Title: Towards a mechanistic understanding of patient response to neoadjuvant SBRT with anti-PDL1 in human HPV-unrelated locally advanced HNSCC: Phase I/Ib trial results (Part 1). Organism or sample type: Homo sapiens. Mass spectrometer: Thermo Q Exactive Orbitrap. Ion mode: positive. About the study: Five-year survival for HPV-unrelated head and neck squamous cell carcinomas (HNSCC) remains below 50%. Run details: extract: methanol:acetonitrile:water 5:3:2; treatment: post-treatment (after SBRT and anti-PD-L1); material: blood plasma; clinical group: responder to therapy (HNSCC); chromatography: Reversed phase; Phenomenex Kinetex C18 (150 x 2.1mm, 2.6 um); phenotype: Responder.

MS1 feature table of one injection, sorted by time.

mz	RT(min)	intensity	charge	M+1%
682.750	1.68	4.0e4	-	-
359.028	1.68	2.7e4	-	-
159.065	1.68	2.5e4	-	-
182.081	1.69	1.7e5	-	-
356.384	1.69	1.3e5	-	-
157.083	1.69	1.2e5	-	-
375.139	1.69	6.7e4	-	-
759.696	1.69	6.4e4	-	-
704.212	1.69	4.6e4	-	-
185.154	1.69	3.6e4	-	-
392.394	1.69	3.3e4	-	-
235.169	1.69	2.6e4	-	-
135.102	1.69	1.7e5	-	-
152.128	1.69	7.8e4	-	-
235.133	1.69	3.7e4	-	-
88.113	1.69	2.5e4	-	-
674.808	1.70	2.0e5	-	-
368.393	1.70	1.3e5	-	-
117.091	1.70	1.3e5	-	-
539.867	1.70	1.2e5	-	-
103.051	1.70	1.0e5	-	-
347.378	1.70	9.0e4	-	-
940.631	1.70	8.1e4	-	-
232.154	1.70	7.7e4	-	-
673.848	1.70	6.2e4	-	-
684.201	1.70	5.3e4	-	-
376.897	1.70	5.2e4	-	-
712.752	1.70	4.5e4	-	-
211.169	1.70	3.8e4	-	-
237.221	1.70	3.8e4	-	-
188.128	1.70	3.8e4	-	-
374.098	1.70	3.5e4	-	-
213.148	1.70	3.2e4	-	-
241.179	1.70	3.1e4	-	-
194.081	1.70	3.1e4	-	-
200.092	1.70	3.0e4	-	-
633.751	1.70	2.5e5	-	-
243.099	1.70	2.1e5	-	-
623.016	1.70	1.4e5	-	-
640.774	1.70	1.3e5	-	-
641.737	1.70	1.1e5	-	-
687.865	1.70	9.3e4	-	-
217.106	1.70	9.1e4	-	-
537.149	1.70	8.5e4	1	52
625.761	1.70	5.5e4	-	-
634.789	1.70	5.3e4	-	-
670.813	1.70	5.2e4	-	-
674.756	1.70	4.0e4	-	-
668.175	1.70	3.8e4	-	-
297.242	1.70	3.7e4	-	-
611.186	1.70	2.8e4	-	-
71.050	1.70	2.4e4	-	-
233.055	1.71	2.5e5	-	-
359.903	1.71	2.2e5	2	25
318.959	1.71	2.1e5	-	-
401.994	1.71	1.1e5	-	-
388.405	1.71	1.1e5	-	-
120.081	1.71	9.7e4	-	-
634.251	1.71	9.3e4	-	-
646.800	1.71	8.9e4	-	-
126.091	1.71	6.5e4	-	-
689.806	1.71	5.6e4	-	-
317.950	1.71	5.6e4	-	-
444.857	1.71	5.4e4	-	-
403.853	1.71	4.3e4	-	-
69.560	1.71	3.4e4	-	-
185.128	1.71	3.1e5	-	-
673.813	1.71	2.3e5	-	-
674.833	1.71	2.2e5	-	-
355.070	1.71	1.9e5	-	-
657.817	1.71	9.8e4	-	-
677.783	1.71	8.1e4	-	-
186.131	1.71	7.6e4	-	-
125.060	1.71	5.4e4	-	-
536.164	1.71	4.8e4	-	-
520.138	1.71	3.9e4	-	-
702.750	1.71	3.5e4	-	-
699.863	1.71	3.3e4	-	-
166.050	1.71	3.1e4	-	-
170.117	1.72	2.9e5	-	-
375.878	1.72	2.0e5	-	-
170.060	1.72	1.7e5	-	-
117.058	1.72	1.2e5	-	-
256.175	1.72	1.1e5	-	-
225.043	1.72	6.6e4	-	-
281.051	1.72	4.7e4	-	-
203.081	1.72	4.3e4	-	-
110.060	1.73	2.1e5	-	-
206.094	1.73	1.8e5	-	-
231.120	1.73	1.8e5	-	-
130.065	1.73	1.6e5	-	-
480.157	1.73	1.5e5	1	43
399.894	1.73	1.2e5	-	-
143.073	1.73	1.2e5	-	-
137.096	1.73	1.0e5	-	-
169.047	1.73	9.1e4	-	-
237.087	1.73	8.6e4	-	-
236.149	1.73	8.5e4	-	-
111.541	1.73	8.1e4	-	-
203.091	1.73	7.5e4	-	-
150.128	1.73	7.2e4	-	-
95.086	1.73	6.9e4	-	-
391.108	1.73	6.9e4	-	-
195.113	1.73	6.9e4	-	-
181.133	1.73	6.4e4	-	-
391.284	1.73	5.6e4	-	-
612.163	1.73	4.5e4	-	-
181.122	1.73	3.7e4	-	-
313.426	1.73	3.6e4	-	-
283.175	1.73	3.2e5	-	-
178.134	1.73	3.1e5	-	-
389.111	1.73	2.8e5	-	-
279.159	1.73	2.8e5	-	-
151.096	1.73	2.8e5	-	-
179.118	1.73	1.8e5	-	-
304.175	1.73	1.7e5	-	-
169.122	1.73	1.5e5	-	-
155.107	1.73	1.4e5	-	-
187.133	1.73	1.3e5	-	-
115.076	1.73	1.2e5	-	-
122.097	1.73	1.2e5	-	-
223.118	1.73	1.0e5	-	-
99.081	1.73	9.8e4	-	-
702.213	1.73	9.6e4	-	-
73.533	1.73	9.3e4	-	-
328.232	1.73	8.6e4	-	-
100.113	1.73	8.5e4	-	-
168.065	1.73	8.1e4	-	-
703.212	1.73	7.6e4	-	-
262.038	1.73	7.3e4	-	-
248.022	1.73	7.1e4	-	-
81.071	1.73	6.8e4	-	-
356.069	1.73	6.1e4	-	-
305.157	1.73	5.9e4	-	-
227.983	1.73	5.3e4	-	-
287.149	1.73	5.2e4	-	-
156.065	1.73	5.1e4	-	-
133.101	1.73	5.1e4	-	-
119.086	1.73	4.9e4	-	-
162.998	1.73	4.8e4	-	-
447.117	1.73	4.5e4	-	-
141.983	1.73	4.4e4	-	-
168.123	1.73	4.2e4	-	-
127.112	1.73	4.2e4	-	-
140.011	1.73	4.1e4	-	-
123.081	1.74	3.0e5	-	-
81.521	1.74	3.0e5	-	-
199.988	1.74	2.8e5	-	-
151.075	1.74	2.7e5	-	-
158.003	1.74	2.3e5	-	-
295.129	1.74	2.1e5	-	-
135.102	1.74	1.9e5	-	-
488.878	1.74	1.7e5	-	-
179.128	1.74	1.5e5	-	-
69.046	1.74	1.4e5	-	-
201.110	1.74	1.3e5	-	-
137.987	1.74	1.2e5	-	-
145.035	1.74	1.2e5	-	-
143.107	1.74	1.1e5	-	-
158.118	1.74	1.0e5	-	-
94.546	1.74	9.1e4	-	-
169.977	1.74	9.1e4	-	-
184.985	1.74	9.0e4	-	-
89.060	1.74	8.5e4	-	-
199.096	1.74	8.3e4	-	-
125.096	1.74	8.3e4	-	-
151.112	1.74	7.6e4	-	-
240.180	1.74	7.5e4	-	-
241.104	1.74	7.3e4	-	-
173.030	1.74	7.1e4	-	-
109.522	1.74	6.6e4	-	-
249.054	1.74	6.3e4	-	-
149.071	1.74	6.0e4	-	-
123.117	1.74	5.7e4	-	-
152.995	1.74	5.3e4	-	-
117.091	1.74	5.2e4	-	-
157.122	1.74	5.1e4	-	-
178.991	1.74	4.9e4	-	-
136.112	1.74	4.5e4	-	-
197.153	1.74	4.4e4	-	-
342.015	1.74	4.3e4	-	-
107.086	1.74	4.1e4	-	-
88.113	1.74	4.1e4	-	-
97.040	1.74	3.7e4	-	-
190.993	1.74	3.6e4	-	-
190.050	1.74	3.5e4	-	-
109.065	1.74	3.4e4	-	-
200.201	1.74	3.2e4	-	-
263.149	1.74	3.0e4	-	-
327.201	1.74	1.3e5	-	-
508.188	1.74	1.3e5	-	-
324.217	1.74	7.8e4	-	-
158.096	1.74	7.7e4	-	-
95.061	1.74	4.6e4	-	-
111.522	1.74	4.2e4	-	-
125.986	1.75	3.1e5	-	-
123.041	1.75	3.1e5	-	-
143.040	1.75	2.8e5	-	-
151.035	1.75	2.7e5	-	-
346.009	1.75	2.1e5	-	-
207.149	1.75	2.0e5	-	-
97.992	1.75	2.0e5	-	-
156.991	1.75	1.6e5	-	-
112.018	1.75	1.6e5	-	-
219.123	1.75	1.4e5	-	-
119.090	1.75	1.3e5	-	-
223.988	1.75	1.3e5	-	-
171.034	1.75	1.3e5	-	-
95.044	1.75	1.2e5	-	-
124.087	1.75	1.2e5	-	-
199.029	1.75	1.1e5	-	-
110.522	1.75	1.1e5	-	-
172.956	1.75	1.1e5	-	-
208.039	1.75	1.0e5	-	-
195.993	1.75	1.0e5	-	-
215.016	1.75	1.0e5	-	-
131.534	1.75	9.8e4	-	-
173.078	1.75	9.7e4	-	-
200.972	1.75	9.5e4	-	-
139.988	1.75	9.3e4	-	-
156.102	1.75	8.4e4	-	-
123.049	1.75	8.1e4	-	-
358.207	1.75	7.9e4	-	-
111.520	1.75	7.8e4	-	-
264.180	1.75	7.0e4	-	-
332.206	1.75	6.3e4	-	-
315.080	1.75	6.0e4	-	-
174.112	1.75	5.9e4	-	-
140.071	1.75	5.6e4	-	-
180.044	1.75	4.9e4	-	-
165.091	1.75	4.6e4	-	-
135.003	1.75	4.0e4	-	-
266.138	1.75	4.0e4	-	-
181.086	1.75	3.5e4	-	-
486.864	1.75	2.8e5	-	-
102.536	1.75	2.2e5	-	-
249.157	1.75	1.6e5	-	-
159.084	1.75	1.4e5	-	-
89.507	1.75	1.2e5	-	-
164.067	1.75	1.2e5	-	-
245.137	1.75	1.1e5	-	-
85.085	1.75	9.3e4	-	-
153.091	1.75	8.7e4	-	-
118.032	1.75	8.6e4	-	-
161.057	1.75	8.4e4	-	-
109.023	1.75	8.3e4	-	-
127.076	1.75	7.9e4	-	-
97.065	1.75	7.5e4	-	-
213.112	1.75	7.2e4	-	-
167.998	1.75	7.0e4	-	-
173.081	1.75	6.8e4	-	-
196.017	1.75	6.2e4	-	-
158.986	1.75	6.1e4	-	-
171.102	1.75	5.6e4	-	-
121.065	1.75	5.1e4	-	-
177.102	1.75	4.8e4	-	-
205.086	1.75	4.7e4	-	-
125.038	1.75	4.7e4	-	-
195.102	1.75	3.4e4	-	-
135.117	1.75	3.0e4	-	-
202.053	1.76	2.2e5	-	-
160.133	1.76	1.5e5	-	-
80.050	1.76	1.4e5	-	-
267.180	1.77	2.1e5	-	-
287.100	1.77	1.7e5	-	-
197.128	1.77	1.0e5	-	-
144.982	1.77	7.7e4	-	-
81.046	1.77	5.2e4	-	-
737.953	1.77	2.9e5	-	-
737.395	1.77	2.6e5	3	215
664.258	1.77	1.7e5	-	-
664.159	1.78	2.9e5	-	-
340.259	1.78	2.8e5	-	-
224.080	1.78	2.6e5	-	-
447.154	1.78	2.3e5	-	-
241.203	1.78	1.8e5	-	-
141.091	1.78	1.6e5	-	-
804.809	1.78	1.5e5	2	77
715.498	1.78	1.4e5	-	-
163.057	1.78	3.1e5	-	-
841.333	1.78	2.4e5	-	-
688.412	1.78	2.1e5	-	-
243.063	1.78	2.1e5	-	-
431.189	1.78	2.0e5	-	-
841.449	1.78	1.3e5	-	-
70.066	1.78	1.2e5	-	-
797.103	1.79	1.7e5	-	-
453.343	1.80	2.5e5	-	-
721.148	1.80	2.0e5	-	-
292.103	1.80	3.3e5	-	-
144.066	1.80	2.6e5	-	-
759.403	1.80	2.5e5	-	-
366.139	1.80	2.3e5	-	-
657.234	1.80	2.2e5	-	-
121.029	1.80	2.0e5	-	-
736.619	1.81	1.9e5	-	-
204.087	1.81	1.4e5	-	-
218.211	1.82	3.2e5	-	-
213.142	1.82	2.9e5	-	-
81.521	1.82	2.8e5	-	-
240.180	1.82	2.6e5	-	-
286.201	1.82	1.9e5	-	-
109.102	1.82	1.6e5	-	-
346.009	1.82	1.4e5	-	-
102.536	1.82	1.3e5	-	-
185.165	1.82	1.1e5	-	-
85.066	1.83	2.8e5	-	-
182.985	1.83	2.6e5	-	-
172.133	1.83	1.9e5	-	-
123.041	1.83	1.7e5	-	-
156.991	1.83	1.7e5	-	-
89.507	1.83	1.6e5	-	-
223.988	1.83	1.5e5	-	-
151.035	1.83	1.3e5	-	-
72.082	1.83	1.2e5	-	-
98.513	1.83	1.2e5	-	-
95.044	1.83	1.2e5	-	-
109.522	1.83	1.1e5	-	-
181.086	1.83	1.5e5	-	-
227.154	1.83	1.4e5	-	-
219.123	1.83	1.4e5	-	-
589.792	1.84	1.5e5	-	-
137.096	1.84	1.3e5	-	-
69.046	1.84	1.2e5	-	-
164.067	1.84	1.2e5	-	-
115.039	1.84	9.7e4	-	-
75.056	1.84	8.6e4	-	-
463.130	1.84	2.5e5	-	-
251.185	1.84	1.9e5	-	-
629.195	1.84	1.7e5	-	-
195.088	1.84	1.6e5	-	-
310.201	1.84	1.6e5	-	-
113.071	1.84	1.6e5	-	-
158.118	1.84	1.5e5	-	-
146.081	1.84	1.3e5	-	-
165.031	1.84	1.3e5	-	-
112.076	1.84	1.2e5	-	-
283.263	1.84	1.0e5	-	-
556.173	1.84	1.0e5	-	-
103.051	1.84	9.4e4	-	-
151.096	1.85	2.2e5	-	-
304.175	1.85	1.8e5	-	-
372.101	1.85	1.8e5	-	-
133.101	1.85	1.7e5	-	-
445.120	1.85	1.5e5	-	-
102.092	1.85	1.4e5	-	-
123.117	1.85	1.3e5	-	-
125.096	1.85	1.1e5	-	-
144.102	1.85	8.6e4	-	-
99.056	1.85	8.3e4	-	-
330.084	1.85	1.7e5	-	-
82.066	1.85	1.5e5	-	-
225.112	1.85	1.2e5	-	-
630.192	1.85	1.1e5	-	-
332.080	1.85	8.7e4	-	-
224.063	1.85	8.6e4	-	-
169.122	1.86	3.1e5	-	-
151.112	1.86	3.0e5	-	-
465.269	1.86	2.8e5	-	-
277.102	1.86	2.8e5	-	-
328.084	1.86	2.5e5	-	-
214.144	1.86	2.5e5	-	-
521.189	1.86	2.4e5	-	-
96.081	1.86	2.4e5	-	-
154.123	1.86	2.2e5	-	-
123.081	1.86	1.7e5	-	-
213.371	1.86	1.6e5	-	-
226.038	1.86	1.6e5	-	-
188.092	1.86	1.6e5	-	-
186.222	1.86	1.5e5	-	-
143.034	1.86	1.5e5	-	-
312.112	1.86	1.5e5	-	-
389.111	1.86	1.4e5	-	-
81.071	1.86	1.3e5	-	-
146.060	1.86	1.2e5	-	-
205.143	1.86	1.2e5	-	-
152.071	1.86	1.2e5	-	-
482.295	1.86	1.1e5	-	-
135.117	1.86	1.1e5	-	-
116.107	1.86	1.1e5	-	-
165.091	1.86	1.0e5	-	-
193.122	1.86	1.0e5	-	-
95.061	1.86	9.9e4	-	-
480.157	1.86	9.8e4	-	-
80.050	1.87	3.1e5	-	-
102.067	1.87	2.8e5	-	-
209.117	1.87	2.4e5	-	-
328.061	1.87	2.3e5	-	-
268.104	1.87	2.3e5	-	-
499.048	1.87	2.2e5	-	-
190.071	1.87	2.2e5	-	-
227.128	1.87	2.0e5	-	-
141.091	1.87	1.9e5	-	-
279.159	1.87	1.8e5	-	-
127.112	1.87	1.8e5	-	-
102.055	1.87	1.5e5	-	-
373.098	1.87	1.5e5	-	-
267.065	1.87	1.4e5	-	-
185.059	1.87	1.4e5	-	-
110.060	1.87	1.4e5	-	-
